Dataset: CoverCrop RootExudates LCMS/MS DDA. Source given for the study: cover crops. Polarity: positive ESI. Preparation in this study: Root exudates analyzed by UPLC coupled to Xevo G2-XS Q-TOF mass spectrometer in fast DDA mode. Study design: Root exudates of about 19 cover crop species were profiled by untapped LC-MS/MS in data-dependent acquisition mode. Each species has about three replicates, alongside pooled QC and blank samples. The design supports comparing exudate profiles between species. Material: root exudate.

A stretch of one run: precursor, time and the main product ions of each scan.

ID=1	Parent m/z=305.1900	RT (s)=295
m/z | Abundance
----- | -----
81.0445 | 320
95.0579 | 296
123.0558 | 10000
124.0556 | 303
141.0676 | 3324
142.0668 | 237
147.0999 | 255
149.0317 | 289
205.1357 | 3264
206.1419 | 493
208.1536 | 182
223.1452 | 6937
224.1413 | 248
224.1521 | 459
247.1362 | 193
260.2243 | 189
263.0400 | 286
305.1864 | 241

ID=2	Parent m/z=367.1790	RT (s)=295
m/z | Abundance
----- | -----
108.0859 | 2772
114.0894 | 2290
134.1076 | 2411
145.0414 | 2954
175.0054 | 2651
182.1570 | 1808
205.0534 | 3013
205.1006 | 1989
210.1447 | 2350
230.1490 | 1989
253.1336 | 1808
268.1002 | 3790
285.0932 | 2230
286.1164 | 2560
286.1414 | 3977
309.1566 | 2651
349.2136 | 2290
367.1747 | 10000

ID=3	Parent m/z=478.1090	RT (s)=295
m/z | Abundance
----- | -----
88.0463 | 497
121.0287 | 485
149.0180 | 822
149.0258 | 894
171.0052 | 864
207.0686 | 6113
224.0419 | 620
229.0451 | 10000
230.0498 | 677
264.0993 | 609
420.2910 | 914
421.1057 | 1403
421.1193 | 1954
433.1150 | 891
433.1485 | 508
434.1896 | 576
435.1949 | 530
460.2540 | 1027

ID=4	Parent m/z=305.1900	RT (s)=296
m/z | Abundance
----- | -----
81.0428 | 221
81.0476 | 151
95.0570 | 215
95.0634 | 174
123.0568 | 10000
124.0751 | 116
141.0663 | 3621
142.0703 | 232
164.0391 | 144
205.1364 | 2966
206.1423 | 316
223.1460 | 8555
224.1440 | 341
260.1974 | 141
260.2082 | 181
260.2238 | 230
267.1199 | 118
275.1074 | 223

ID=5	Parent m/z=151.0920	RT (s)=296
m/z | Abundance
----- | -----
55.0511 | 275
69.0450 | 10000
80.0500 | 686
82.0729 | 335
83.0858 | 1357
93.0691 | 366
95.0306 | 1052
107.0523 | 396
107.0894 | 503
108.0738 | 275
110.0142 | 366
135.0292 | 442

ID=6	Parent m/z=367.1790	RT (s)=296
m/z | Abundance
----- | -----
112.1149 | 5224
127.0444 | 7612
150.0595 | 7384
166.1315 | 5114
167.0656 | 4658
175.0136 | 5000
184.0748 | 8183
193.0173 | 6703
218.1510 | 5114
220.1044 | 6137
222.0912 | 5548
222.1037 | 5114
285.1888 | 5114
286.1023 | 10000
296.2366 | 4772
306.1338 | 5000
324.1418 | 6361
349.1880 | 6213

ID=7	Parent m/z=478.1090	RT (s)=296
m/z | Abundance
----- | -----
149.0145 | 829
149.0242 | 4153
171.0062 | 812
207.0647 | 4287
207.0762 | 2686
229.0493 | 10000
230.0492 | 1120
230.0630 | 480
243.1455 | 867
261.1402 | 627
304.0756 | 560
332.6898 | 600
341.1447 | 1000
379.1084 | 926
421.1132 | 2297
421.6520 | 800
432.2946 | 800
460.2575 | 2216

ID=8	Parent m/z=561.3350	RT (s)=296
m/z | Abundance
----- | -----
87.0465 | 6154
89.0595 | 10000
89.0660 | 2937
103.0778 | 3846
121.0235 | 3357
133.0866 | 8687
147.1018 | 3077
177.1156 | 3077
227.0938 | 2937
245.1753 | 2588
366.1601 | 3986
376.0367 | 3217
377.2412 | 4407
498.8655 | 4198
512.2764 | 4547
517.3162 | 6505
535.7775 | 3637
543.2620 | 2868

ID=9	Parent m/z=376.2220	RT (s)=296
m/z | Abundance
----- | -----
100.0773 | 315
109.0631 | 294
207.0648 | 287
214.1064 | 445
215.0366 | 267
232.1617 | 404
235.1558 | 370
247.9540 | 342
248.1592 | 274
267.1910 | 280
276.1605 | 2581
277.1596 | 880
277.1750 | 249
278.2192 | 253
294.1714 | 10000
295.1740 | 2683
309.2549 | 287
376.2165 | 369

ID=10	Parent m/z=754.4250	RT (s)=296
m/z | Abundance
----- | -----
89.0636 | 2974
121.0913 | 2837
133.0858 | 10000
175.1075 | 3987
191.0960 | 3784
207.1086 | 2771
207.1335 | 3987
235.1228 | 2581
240.2081 | 3108
261.0879 | 3784
279.1460 | 2771
346.3236 | 4053
367.2032 | 2974
440.0987 | 2634
460.2763 | 2703
737.3752 | 3298
738.4185 | 2837
754.4221 | 3379

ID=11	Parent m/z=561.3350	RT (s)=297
m/z | Abundance
----- | -----
59.0470 | 1929
89.0600 | 3401
103.0409 | 5378
103.0502 | 2283
133.0899 | 10000
177.1109 | 2997
187.1274 | 2638
219.0752 | 1827
221.1370 | 1878
269.1364 | 2334
412.1660 | 2740
423.8327 | 3097
480.2640 | 2842
492.2343 | 1929
527.3160 | 2232
543.3224 | 2334
543.3878 | 2031
544.1688 | 2487

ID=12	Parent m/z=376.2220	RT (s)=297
m/z | Abundance
----- | -----
114.0844 | 605
125.0920 | 619
134.0694 | 578
166.0811 | 605
221.1546 | 880
226.1463 | 646
227.1017 | 770
230.1612 | 579
247.0676 | 583
260.1452 | 688
271.0316 | 646
276.1557 | 2554
276.1699 | 1585
277.1599 | 1549
277.1740 | 1137
294.1714 | 10000
295.1777 | 3383
321.2624 | 578

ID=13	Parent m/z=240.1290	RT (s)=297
m/z | Abundance
----- | -----
77.0456 | 1111
79.0547 | 920
79.0589 | 1113
81.0717 | 850
83.0808 | 1000
83.0856 | 1396
93.0684 | 1150
95.0463 | 2998
95.0521 | 5381
95.0851 | 850
112.0712 | 877
112.0780 | 3848
113.0600 | 3928
119.0820 | 991
123.0442 | 10000
124.0490 | 797
135.0171 | 1168
194.1592 | 1910

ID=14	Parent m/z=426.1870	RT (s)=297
m/z | Abundance
----- | -----
81.0716 | 5000
113.1196 | 4490
114.0932 | 7438
125.0411 | 7179
127.0871 | 5000
175.1037 | 4745
207.1045 | 5000
210.1431 | 7311
226.0957 | 5000
228.1590 | 8335
246.0886 | 5769
264.1924 | 10000
281.2318 | 6410
282.2103 | 5259
323.1154 | 8080
349.1754 | 5000
365.2366 | 7179
409.2661 | 8462

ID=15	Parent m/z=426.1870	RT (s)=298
m/z | Abundance
----- | -----
100.1115 | 7183
112.1147 | 4079
141.0633 | 4694
151.0840 | 3305
193.1056 | 4407
203.0925 | 4916
227.1786 | 3899
282.2029 | 10000
310.2694 | 5765
311.0706 | 3899
321.0326 | 5593
324.6596 | 5340
340.1401 | 4660
365.1897 | 3729
380.4416 | 3729
390.2456 | 8219
396.1202 | 3645
416.0123 | 3729

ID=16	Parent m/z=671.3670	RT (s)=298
m/z | Abundance
----- | -----
112.1175 | 7891
214.0531 | 8771
229.1081 | 5615
254.1157 | 5964
277.1314 | 5440
330.1096 | 5789
331.0383 | 5789
364.1008 | 6665
378.1742 | 5440
455.2373 | 6142
483.0736 | 7891
544.4420 | 10000
584.2997 | 6491
596.0449 | 6142
612.1257 | 5262
653.3736 | 6316
662.8057 | 8247
665.3587 | 5789

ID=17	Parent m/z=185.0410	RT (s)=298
m/z | Abundance
----- | -----
84.9620 | 127
91.0547 | 144
103.0533 | 158
103.0624 | 162
127.0531 | 178
128.0680 | 238
130.0629 | 531
130.0723 | 473
140.0512 | 4031
141.0529 | 375
143.0746 | 146
157.0749 | 259
157.0855 | 297
158.0944 | 248
167.0606 | 10000
168.0641 | 1166
170.0705 | 137
170.0811 | 156

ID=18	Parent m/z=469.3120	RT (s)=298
m/z | Abundance
----- | -----
114.0909 | 10000
127.0759 | 3763
128.1175 | 5478
207.0583 | 4921
207.0665 | 4317
210.1496 | 4510
212.1780 | 3827
228.1614 | 3961
231.1105 | 4554
264.1155 | 4819
268.2088 | 7742
268.2200 | 8232
268.7113 | 4139
313.2013 | 4192
325.2542 | 4621
337.2287 | 4355
371.1039 | 5347
424.2673 | 4157

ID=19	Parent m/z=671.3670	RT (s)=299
m/z | Abundance
----- | -----
112.1163 | 6477
182.0513 | 6198
199.0706 | 4928
249.1204 | 4083
317.1325 | 10000
348.2319 | 4083
362.1855 | 4649
364.1327 | 4507
372.0786 | 4649
374.1493 | 5914
417.0959 | 9297
442.2841 | 8167
444.2224 | 5351
499.2263 | 4365
623.2812 | 5775
632.7796 | 5914
654.4575 | 4083
659.3309 | 7041

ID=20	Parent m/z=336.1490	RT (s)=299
m/z | Abundance
----- | -----
107.0812 | 4340
121.0677 | 4149
128.0589 | 5000
150.0216 | 3961
154.0630 | 4812
208.1317 | 5943
220.0984 | 5472
237.1486 | 3679
237.1675 | 4433
241.0966 | 4716
253.1984 | 5755
254.1060 | 10000
255.0371 | 5472
272.1276 | 3773
275.1079 | 4433
277.1198 | 5284
300.2286 | 4149
319.2497 | 4528

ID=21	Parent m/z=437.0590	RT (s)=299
m/z | Abundance
----- | -----
112.1197 | 3751
126.0962 | 3751
126.1330 | 3751
149.0196 | 4918
193.0528 | 3584
203.0452 | 3918
207.0705 | 5919
218.0774 | 4918
226.1890 | 4833
261.1225 | 4918
261.2066 | 3751
266.1158 | 4666
274.0935 | 10000
293.1390 | 3751
309.1741 | 3584
336.1075 | 3999
392.1901 | 5667
420.2118 | 3666

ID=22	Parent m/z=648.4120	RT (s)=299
m/z | Abundance
----- | -----
133.0885 | 6133
178.0893 | 6000
203.0983 | 3601
273.1417 | 3734
277.0880 | 6266
333.1458 | 4000
365.1953 | 9201
368.1918 | 4133
387.1608 | 8669
387.1955 | 4133
453.8896 | 4133
532.2553 | 6266
550.3654 | 9201
567.7960 | 6266
584.7283 | 3734
603.4133 | 4799
607.7812 | 3601
618.7136 | 10000

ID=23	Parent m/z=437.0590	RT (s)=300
m/z | Abundance
----- | -----
126.1251 | 6326
127.0807 | 8778
171.0700 | 6837
189.0468 | 6072
189.0573 | 4593
204.9817 | 4377
207.0674 | 5000
230.0589 | 6309
233.0725 | 10000
240.2047 | 6837
245.0389 | 6072
259.0921 | 6737
285.1963 | 4593
348.1579 | 6737
355.1943 | 4489
379.1402 | 4389
419.2122 | 5732
419.2296 | 9185

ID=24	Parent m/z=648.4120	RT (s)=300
m/z | Abundance
----- | -----
132.0349 | 2038
177.1115 | 2102
226.1530 | 2102
284.1610 | 2102
308.1971 | 3632
365.1950 | 10000
372.1492 | 2165
396.0900 | 2102
408.1900 | 2547
452.1313 | 2038
487.7416 | 2484
520.2701 | 2866
525.1550 | 2356
548.0554 | 4521
551.2842 | 2102
555.2131 | 2802
592.8389 | 2102
627.6267 | 5604

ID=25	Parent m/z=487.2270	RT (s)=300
m/z | Abundance
----- | -----
110.1074 | 2578
127.0799 | 2416
172.1272 | 2416
207.0657 | 3062
244.1676 | 4512
265.1223 | 4241
273.0887 | 6615
273.0998 | 5817
273.1107 | 2953
287.1074 | 3383
300.0091 | 3006
387.1926 | 3491
409.9232 | 2524
423.1256 | 2738
429.1350 | 5722
429.1547 | 4102
429.2179 | 10000
469.2616 | 5499

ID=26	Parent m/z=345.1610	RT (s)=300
m/z | Abundance
----- | -----
81.0746 | 2897
95.0904 | 1978
101.0608 | 1435
116.0753 | 1978
141.1150 | 1814
149.0176 | 1192
149.0290 | 1950
171.0033 | 1382
180.0882 | 1110
209.1071 | 1571
219.0493 | 1300
229.0513 | 1273
264.1696 | 2816
287.1529 | 10000
299.0794 | 1138
305.1031 | 1408
327.0623 | 1110
328.2487 | 1382

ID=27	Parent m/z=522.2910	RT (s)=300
m/z | Abundance
----- | -----
89.0642 | 5618
96.0841 | 4382
121.0288 | 7306
147.0620 | 5394
179.1327 | 7194
207.0716 | 7731
239.1257 | 4494
240.1141 | 4721
256.1094 | 4271
265.0861 | 4721
316.0316 | 4271
340.1707 | 4721
362.0873 | 4609
394.2635 | 4609
430.9385 | 4609
440.1786 | 8317
444.1462 | 10000
505.7670 | 4382

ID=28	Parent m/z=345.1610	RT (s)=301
m/z | Abundance
----- | -----
91.0644 | 2397
116.0745 | 2073
119.0839 | 1936
129.0772 | 2719
130.1257 | 2673
149.0266 | 10000
171.0084 | 2258
201.0987 | 1982
205.0255 | 2304
207.0677 | 6498
215.1257 | 5207
218.8353 | 3178
229.0481 | 2119
245.0272 | 2488
250.1449 | 3918
258.0556 | 2166
268.2267 | 3502
287.1453 | 9815

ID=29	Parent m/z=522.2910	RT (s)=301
m/z | Abundance
----- | -----
190.0623 | 3610
202.1132 | 2430
229.0592 | 2917
279.1002 | 5000
279.1447 | 3960
280.1911 | 2777
311.1090 | 5833
340.2682 | 2708
363.1678 | 3820
368.1004 | 2570
398.1182 | 3194
401.2838 | 3056
478.3513 | 3333
481.2379 | 4097
483.1623 | 2708
492.8368 | 10000
504.1484 | 2917
504.3671 | 3680

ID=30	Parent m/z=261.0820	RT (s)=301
m/z | Abundance
----- | -----
82.0345 | 695
93.0651 | 642
105.0386 | 963
107.0978 | 1320
115.0450 | 749
120.0813 | 1105
120.0884 | 2255
131.0489 | 1897
131.0556 | 1510
145.1019 | 695
152.0622 | 874
158.1084 | 749
169.1034 | 927
174.1411 | 624
183.0535 | 927
189.0517 | 1498
199.0350 | 10000
217.0408 | 1516

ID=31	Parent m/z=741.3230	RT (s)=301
m/z | Abundance
----- | -----
179.2243 | 87
304.3220 | 84
416.2168 | 145
459.0889 | 143
564.5146 | 92
579.1072 | 99
579.2895 | 184
605.8495 | 125
611.1996 | 99
619.2795 | 110
678.2261 | 89
681.2992 | 158
688.8561 | 92
697.1578 | 110
719.9144 | 204
724.3585 | 151
736.3586 | 130
741.3328 | 10000

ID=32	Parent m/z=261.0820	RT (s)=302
m/z | Abundance
----- | -----
74.0628 | 801
120.0836 | 2045
129.0677 | 1649
131.0537 | 4121
145.0716 | 970
145.0996 | 822
155.0856 | 801
157.0823 | 1857
159.1275 | 1096
173.1303 | 1371
187.1576 | 906
189.0452 | 1364
189.0560 | 2073
199.0300 | 10000
199.0401 | 5674
217.0384 | 1244
218.0401 | 801
225.8862 | 906

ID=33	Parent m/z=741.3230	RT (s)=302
m/z | Abundance
----- | -----
281.1107 | 225
300.2704 | 174
326.1069 | 191
377.1792 | 167
421.1110 | 389
485.2794 | 181
570.6636 | 286
579.2691 | 174
580.2755 | 170
582.4493 | 147
643.2947 | 140
644.6629 | 184
658.8152 | 136
699.2977 | 194
701.0891 | 286
719.8727 | 273
733.2805 | 215
741.3340 | 10000

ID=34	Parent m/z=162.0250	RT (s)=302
m/z | Abundance
----- | -----
65.0409 | 10000
65.9980 | 1738
66.0386 | 837
66.0433 | 1335
75.0181 | 1159
75.0266 | 3650
91.0568 | 753
93.0375 | 2207
103.0134 | 609
106.0693 | 1506
116.0444 | 724
118.0730 | 724
121.0280 | 4043
121.0375 | 1152
121.0901 | 609
129.0661 | 695
130.0811 | 609
143.0712 | 782

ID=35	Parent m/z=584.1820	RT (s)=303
m/z | Abundance
----- | -----
204.9786 | 692
204.9883 | 327
206.0228 | 809
207.0676 | 1547
235.0411 | 748
263.0230 | 786
264.0654 | 5225
265.1099 | 2104
266.1131 | 296
281.0341 | 1020
302.0915 | 10000
303.0866 | 358
303.1002 | 404
411.0298 | 252
443.1441 | 1283
487.0838 | 504
487.1013 | 523
488.0958 | 287

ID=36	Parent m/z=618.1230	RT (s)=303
m/z | Abundance
----- | -----
149.0263 | 974
207.0650 | 702
207.0756 | 759
277.1922 | 554
277.9872 | 784
277.9984 | 519
323.9781 | 640
341.9827 | 1249
361.0281 | 468
368.9711 | 1490
385.9746 | 10000
386.9786 | 2551
400.0233 | 5493
401.0274 | 789
426.0024 | 960
427.0150 | 497
444.0258 | 473
572.8223 | 497

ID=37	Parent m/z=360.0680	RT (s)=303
m/z | Abundance
----- | -----
117.0066 | 775
147.0914 | 892
149.0238 | 10000
197.0652 | 1097
204.9815 | 5312
205.9804 | 907
207.0674 | 8198
218.1175 | 775
237.0857 | 775
245.0430 | 804
258.9826 | 864
258.9916 | 2439
260.0009 | 1609
260.1428 | 936
263.0259 | 2668
279.1436 | 2122
317.0283 | 1565
319.1640 | 878

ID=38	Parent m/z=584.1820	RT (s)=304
m/z | Abundance
----- | -----
204.9816 | 1241
206.0246 | 930
207.0653 | 1166
226.0335 | 154
235.0438 | 672
263.0210 | 460
263.0331 | 311
264.0641 | 4338
265.0717 | 319
265.1077 | 1670
281.0339 | 961
302.0918 | 10000
302.1352 | 204
303.0934 | 613
411.0365 | 179
443.1462 | 1187
487.0876 | 478
487.1129 | 270

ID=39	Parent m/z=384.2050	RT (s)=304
m/z | Abundance
----- | -----
123.0794 | 1912
177.0634 | 2629
204.9869 | 1986
207.0643 | 1912
215.0478 | 2510
229.0694 | 5259
243.1465 | 2588
244.1041 | 1991
264.1534 | 2390
266.2077 | 1912
266.2449 | 2629
295.1597 | 2020
303.1130 | 2151
309.2209 | 1832
313.1792 | 2151
366.1954 | 3357
367.1788 | 2549
384.2004 | 10000

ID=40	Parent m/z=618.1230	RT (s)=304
m/z | Abundance
----- | -----
149.0212 | 398
161.1092 | 380
207.0622 | 778
208.0706 | 507
233.9673 | 423
265.1102 | 452
269.9961 | 380
277.9809 | 735
295.9792 | 386
341.9842 | 2642
368.9700 | 1122
373.1455 | 416
381.1359 | 670
385.9735 | 10000
386.9744 | 906
386.9906 | 603
400.0226 | 4233
427.0176 | 480

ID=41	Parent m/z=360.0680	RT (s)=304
m/z | Abundance
----- | -----
110.9738 | 934
149.0156 | 1488
149.0245 | 10000
167.0425 | 596
197.0618 | 1066
201.0326 | 594
204.9769 | 1780
204.9866 | 2830
207.0655 | 5532
211.0790 | 748
224.0053 | 594
255.1567 | 605
258.9956 | 2474
263.0245 | 986
278.0863 | 638
278.1526 | 741
278.1717 | 609
319.1725 | 1818

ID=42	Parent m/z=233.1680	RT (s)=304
m/z | Abundance
----- | -----
69.0439 | 10000
69.0514 | 3047
70.0493 | 779
93.0770 | 659
95.0599 | 2258
99.0066 | 871
122.0419 | 819
124.0818 | 659
129.0760 | 879
131.0915 | 1798
145.1126 | 599
150.0435 | 679
151.1175 | 3306
151.1247 | 7798
152.1371 | 1179
172.0856 | 720
189.0649 | 1318
201.0215 | 1059

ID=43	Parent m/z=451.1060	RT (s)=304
m/z | Abundance
----- | -----
111.0973 | 2167
112.1153 | 1367
149.0217 | 5652
149.0329 | 1960
207.0641 | 10000
208.0690 | 1444
220.9585 | 1134
225.0895 | 1263
234.0551 | 1652
265.1059 | 1173
271.1053 | 1547
278.9853 | 1109
351.2546 | 1212
352.1572 | 1238
411.2265 | 1341
433.1834 | 2347
433.2049 | 1134
433.2715 | 1263

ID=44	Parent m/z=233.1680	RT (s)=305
m/z | Abundance
----- | -----
69.0398 | 1163
69.0460 | 3113
69.0510 | 1654
95.0598 | 1227
119.0752 | 675
120.0510 | 736
128.0634 | 900
131.0529 | 634
131.0926 | 818
133.0511 | 1104
144.1016 | 1084
145.0985 | 1125
149.0259 | 573
151.1227 | 10000
152.1280 | 859
175.1161 | 654
188.1467 | 961
192.1297 | 634

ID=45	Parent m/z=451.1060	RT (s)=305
m/z | Abundance
----- | -----
99.0509 | 1483
149.0261 | 4006
175.1192 | 1420
177.0203 | 1609
196.1720 | 2365
207.0708 | 10000
220.9500 | 1451
229.1427 | 1703
236.1477 | 1451
248.1286 | 1514
278.9929 | 1627
285.1441 | 3123
287.1140 | 1830
335.1597 | 1577
363.2239 | 2997
370.2637 | 1640
434.2932 | 1451
434.3090 | 1692

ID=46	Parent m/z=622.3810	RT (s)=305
m/z | Abundance
----- | -----
89.0578 | 2598
89.0629 | 6050
103.0754 | 7124
133.0854 | 10000
147.0971 | 5317
147.1056 | 3071
177.1154 | 1798
178.1182 | 2147
221.1427 | 1407
265.0588 | 3899
403.1044 | 1580
421.0971 | 6465
455.2942 | 1826
524.3276 | 1481
571.7180 | 1456
578.1760 | 1654
604.3515 | 1456
605.3666 | 1309

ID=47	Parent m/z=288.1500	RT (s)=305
m/z | Abundance
----- | -----
83.0853 | 6733
88.0397 | 1932
100.1113 | 3125
103.0405 | 3252
105.0699 | 1836
129.0728 | 1868
130.0518 | 2764
131.0357 | 2964
146.0898 | 1803
157.0526 | 1675
170.1171 | 3870
170.1234 | 10000
171.1221 | 2280
175.0833 | 1803
201.0872 | 6860
206.1537 | 1901
228.1740 | 2255
229.0794 | 1964

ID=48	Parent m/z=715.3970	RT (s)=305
m/z | Abundance
----- | -----
207.0582 | 2988
308.8309 | 3608
328.0733 | 10000
336.0478 | 6801
410.1826 | 4329
421.1124 | 4124
433.1331 | 3504
459.0761 | 4020
462.2394 | 4225
467.2296 | 6392
471.1054 | 5565
491.9980 | 3196
529.1911 | 5772
550.3601 | 3916
568.0311 | 3092
581.2790 | 3196
698.0920 | 5772
711.6461 | 3504

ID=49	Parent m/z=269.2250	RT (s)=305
m/z | Abundance
----- | -----
55.0541 | 1416
74.0212 | 1152
81.0720 | 1416
83.0864 | 2076
99.0843 | 2644
100.1084 | 3018
100.1156 | 1414
114.0891 | 1108
115.1122 | 1252
117.0709 | 1129
142.0578 | 1108
156.1004 | 1987
156.1104 | 2690
170.1549 | 10000
170.1659 | 2200
188.1727 | 1448
252.2308 | 1354
252.2432 | 3208

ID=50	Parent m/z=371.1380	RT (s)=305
m/z | Abundance
----- | -----
114.0907 | 387
138.9998 | 614
149.0256 | 1056
151.1325 | 373
157.0480 | 1000
157.0822 | 993
157.0903 | 718
166.1231 | 352
207.0703 | 421
208.0579 | 428
215.0904 | 545
255.0840 | 10000
256.0872 | 656
273.0944 | 835
289.1145 | 966
289.1244 | 653
289.1344 | 450
289.1598 | 476

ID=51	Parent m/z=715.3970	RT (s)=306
m/z | Abundance
----- | -----
111.0583 | 3229
197.1304 | 2918
207.0618 | 4064
365.1526 | 2918
403.8763 | 3126
437.0585 | 3542
443.0910 | 4377
456.2044 | 3438
481.1644 | 5731
519.1198 | 3333
543.2707 | 4273
585.2289 | 3126
601.1619 | 3229
606.1644 | 4481
616.8761 | 10000
629.3693 | 3542
639.1926 | 3855
697.3482 | 3022

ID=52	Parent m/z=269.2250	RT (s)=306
m/z | Abundance
----- | -----
69.0471 | 1024
74.0237 | 1958
74.0287 | 1639
83.0828 | 1025
83.0880 | 3008
87.0494 | 866
97.0975 | 768
97.1061 | 886
100.1113 | 5039
100.1244 | 886
122.1027 | 1477
141.0725 | 886
142.1176 | 965
152.1392 | 886
156.1031 | 8330
169.1764 | 2174
170.1557 | 10000
187.0836 | 818

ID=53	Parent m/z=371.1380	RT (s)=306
m/z | Abundance
----- | -----
87.0120 | 541
134.0576 | 514
139.0030 | 413
157.0538 | 898
157.0824 | 1608
158.0882 | 495
208.0801 | 963
210.1515 | 578
226.1480 | 422
237.0883 | 385
245.2280 | 679
255.0847 | 10000
271.1047 | 422
272.1180 | 376
289.1189 | 703
294.1048 | 404
318.6537 | 459
354.2603 | 532

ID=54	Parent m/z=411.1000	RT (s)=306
m/z | Abundance
----- | -----
129.0566 | 851
131.0708 | 715
157.0526 | 5334
168.1518 | 762
177.1441 | 870
197.0405 | 5844
197.0529 | 902
207.0621 | 1114
207.0719 | 2308
215.0835 | 2105
215.0958 | 5523
237.0733 | 10000
238.0755 | 1073
255.1012 | 749
311.1594 | 808
353.0907 | 1119
361.0268 | 1089
393.2285 | 793

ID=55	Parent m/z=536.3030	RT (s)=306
m/z | Abundance
----- | -----
89.0576 | 2639
133.0845 | 6134
149.0241 | 9268
169.1264 | 3067
221.1431 | 4356
236.0640 | 4232
238.1910 | 5155
240.1407 | 3190
265.1115 | 10000
281.1146 | 3007
288.1444 | 2639
357.6763 | 2516
413.2019 | 3129
452.1708 | 3007
477.2613 | 2761
480.8575 | 3190
497.2205 | 2699
518.2944 | 4725

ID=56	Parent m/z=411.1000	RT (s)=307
m/z | Abundance
----- | -----
87.0455 | 1079
99.0093 | 809
149.0247 | 985
149.0329 | 1043
157.0496 | 7457
157.0621 | 1690
193.0980 | 995
195.0557 | 708
197.0438 | 8251
198.0509 | 1151
207.0730 | 2578
210.1524 | 941
215.0930 | 5679
237.0751 | 10000
238.0681 | 1045
277.1364 | 776
293.0584 | 792
353.1885 | 877

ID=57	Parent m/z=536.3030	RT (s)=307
m/z | Abundance
----- | -----
89.0606 | 5709
108.0530 | 3708
112.1131 | 3455
117.0917 | 4383
133.0838 | 6894
134.0894 | 4634
149.0282 | 9268
169.1432 | 3960
189.0595 | 4806
229.0500 | 4047
265.1034 | 10000
272.0789 | 3455
312.1004 | 3960
365.0875 | 4215
408.2276 | 4973
455.1827 | 3455
464.8172 | 4295
479.1567 | 6151

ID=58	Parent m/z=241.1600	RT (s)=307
m/z | Abundance
----- | -----
56.9685 | 739
77.0370 | 739
79.0568 | 1394
81.0700 | 6694
82.0737 | 1019
83.0875 | 599
95.0168 | 1099
98.0970 | 10000
99.1003 | 1779
109.0383 | 839
141.1165 | 939
143.1169 | 3516
143.1245 | 2578
149.0329 | 720
159.0930 | 839
223.0680 | 919
223.1799 | 1439
224.1445 | 859

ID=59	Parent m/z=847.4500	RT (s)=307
m/z | Abundance
----- | -----
537.3014 | 73
847.4499 | 10000

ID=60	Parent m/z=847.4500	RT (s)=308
m/z | Abundance
----- | -----
379.0737 | 55
847.4503 | 10000

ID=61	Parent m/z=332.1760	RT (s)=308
m/z | Abundance
----- | -----
80.0152 | 603
81.0712 | 585
83.0874 | 1151
98.0248 | 10000
98.0960 | 1340
113.0571 | 591
113.0633 | 751
116.0339 | 1050
116.0398 | 1499
152.1056 | 662
156.0673 | 1971
180.1030 | 2307
198.1066 | 637
198.1147 | 817
204.9813 | 4297
204.9905 | 1003
238.1438 | 6104
256.1649 | 798

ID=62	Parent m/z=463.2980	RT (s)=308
m/z | Abundance
----- | -----
149.0253 | 5849
167.0370 | 1218
176.9968 | 1647
177.0081 | 1213
197.0211 | 1962
204.9816 | 10000
206.0228 | 8089
207.0652 | 8151
207.0766 | 1555
208.0716 | 1593
235.0453 | 4418
263.0223 | 1921
264.0661 | 2709
265.1075 | 3274
281.0323 | 1800
352.9990 | 2204
411.0422 | 2565
429.0494 | 3389

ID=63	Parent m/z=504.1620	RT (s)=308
m/z | Abundance
----- | -----
112.1181 | 718
134.0971 | 647
186.1041 | 588
207.0585 | 757
207.0721 | 752
237.1680 | 1024
265.1114 | 648
266.1103 | 836
355.1367 | 10000
356.1382 | 626
356.1566 | 827
366.2361 | 576
373.1459 | 767
374.1613 | 581
382.1384 | 1188
382.1521 | 2130
444.7172 | 906
486.2398 | 965

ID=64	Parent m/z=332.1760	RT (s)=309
m/z | Abundance
----- | -----
81.0702 | 662
83.0864 | 1404
98.0245 | 10000
98.0955 | 2046
100.0400 | 904
113.0604 | 2729
113.0701 | 546
116.0334 | 4285
139.0480 | 1158
152.1077 | 1126
156.0670 | 1813
180.1039 | 2058
198.1120 | 1929
204.9818 | 3245
238.1441 | 7192
256.1555 | 570
291.1522 | 555
292.1700 | 832

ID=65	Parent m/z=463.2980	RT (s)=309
m/z | Abundance
----- | -----
149.0256 | 2931
149.0342 | 1687
167.0329 | 2045
167.9951 | 1003
204.9814 | 8676
206.0249 | 8799
207.0661 | 10000
235.0419 | 3866
235.0539 | 2726
251.0954 | 1215
263.0215 | 1574
264.0644 | 3093
265.1024 | 1152
265.1121 | 1969
281.0340 | 2660
352.9942 | 2074
411.0401 | 2586
429.0492 | 2280

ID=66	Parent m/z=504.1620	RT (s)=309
m/z | Abundance
----- | -----
155.0884 | 1423
167.0379 | 1884
197.0928 | 2768
211.1076 | 1423
229.0712 | 1654
256.1594 | 2615
263.1479 | 3001
269.0970 | 1384
284.1381 | 1577
332.6655 | 1577
343.1801 | 1384
355.1337 | 10000
355.1547 | 3590
356.1395 | 2269
382.1567 | 5883
382.1790 | 2961
472.2403 | 1847
487.2023 | 2462

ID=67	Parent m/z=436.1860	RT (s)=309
m/z | Abundance
----- | -----
112.1128 | 1350
149.0256 | 9672
189.0470 | 1788
205.1263 | 1788
207.0684 | 10000
244.0987 | 1606
275.2144 | 1532
277.1679 | 1496
288.2003 | 1715
336.1461 | 1862
354.1350 | 2063
374.2195 | 1460
377.8884 | 1679
395.2092 | 2700
406.7155 | 1788
419.1661 | 1833
419.2663 | 2372
436.1904 | 3575

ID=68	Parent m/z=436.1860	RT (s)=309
m/z | Abundance
----- | -----
95.0484 | 3452
105.0337 | 2178
105.0695 | 2013
112.1163 | 2219
143.0420 | 2301
149.0240 | 10000
207.0634 | 7275
207.0741 | 4651
244.0553 | 2383
245.1734 | 2013
265.1079 | 3699
266.1172 | 2561
295.0642 | 1808
314.2208 | 1973
318.1805 | 1808
360.1271 | 2178
364.7838 | 2876
418.1945 | 3164

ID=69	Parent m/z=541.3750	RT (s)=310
m/z | Abundance
----- | -----
114.0916 | 10000
210.1593 | 2078
227.1780 | 2192
228.1621 | 3010
245.1855 | 2408
265.2319 | 2222
266.2144 | 4702
296.2398 | 3406
377.3414 | 2048
393.2761 | 9854
396.3231 | 5840
397.3122 | 2092
410.2967 | 3088
505.3835 | 2056
523.3846 | 7412
523.3977 | 2998
524.3878 | 2683
537.7393 | 2048

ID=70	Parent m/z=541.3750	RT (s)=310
m/z | Abundance
----- | -----
114.0889 | 4880
114.0971 | 2786
199.0873 | 1321
210.1495 | 4097
210.1638 | 1267
228.1622 | 1492
266.2164 | 3137
284.2175 | 1294
296.2271 | 1483
312.2340 | 1482
392.2867 | 1644
393.2815 | 2803
397.2993 | 1779
505.3787 | 1752
506.3531 | 1484
523.3906 | 10000
524.2135 | 1509
524.3797 | 8213

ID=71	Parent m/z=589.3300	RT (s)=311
m/z | Abundance
----- | -----
89.0641 | 2207
133.0862 | 3958
306.1116 | 2452
316.2679 | 2158
355.2011 | 3089
357.0229 | 10000
375.7030 | 2010
429.2188 | 2010
433.0190 | 2207
437.0817 | 3412
470.2261 | 2158
473.1009 | 2061
508.2418 | 2549
508.3270 | 2942
538.8864 | 2549
562.4089 | 2207
571.3356 | 3628
581.3944 | 2109

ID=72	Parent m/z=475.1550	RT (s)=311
m/z | Abundance
----- | -----
149.0259 | 873
171.0680 | 759
171.0755 | 1235
185.0393 | 511
193.0511 | 757
207.0653 | 551
210.1429 | 471
229.0725 | 2666
261.1537 | 441
269.1000 | 10000
270.1058 | 782
296.9079 | 431
315.2136 | 551
343.0780 | 511
431.2830 | 431
457.1209 | 521
458.2575 | 692
468.6963 | 421

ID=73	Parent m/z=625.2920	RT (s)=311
m/z | Abundance
----- | -----
154.0590 | 292
194.1122 | 276
269.2363 | 1127
281.2270 | 268
343.0741 | 268
343.1163 | 544
344.1895 | 560
434.2330 | 292
449.8442 | 339
468.5686 | 284
507.7078 | 276
513.2261 | 402
557.7352 | 307
567.3152 | 410
607.1490 | 299
608.2462 | 299
608.4644 | 552
625.2993 | 10000

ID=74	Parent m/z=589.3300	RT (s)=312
m/z | Abundance
----- | -----
129.1095 | 3705
167.0424 | 4530
229.1259 | 4940
248.1046 | 3501
340.1601 | 3705
348.0543 | 3911
357.0135 | 7389
357.0256 | 4876
357.0382 | 5112
393.0912 | 3158
398.0581 | 4117
415.0629 | 3844
429.0515 | 4940
437.0788 | 10000
438.0888 | 4324
455.0841 | 5147
456.1140 | 4734
487.0995 | 3225
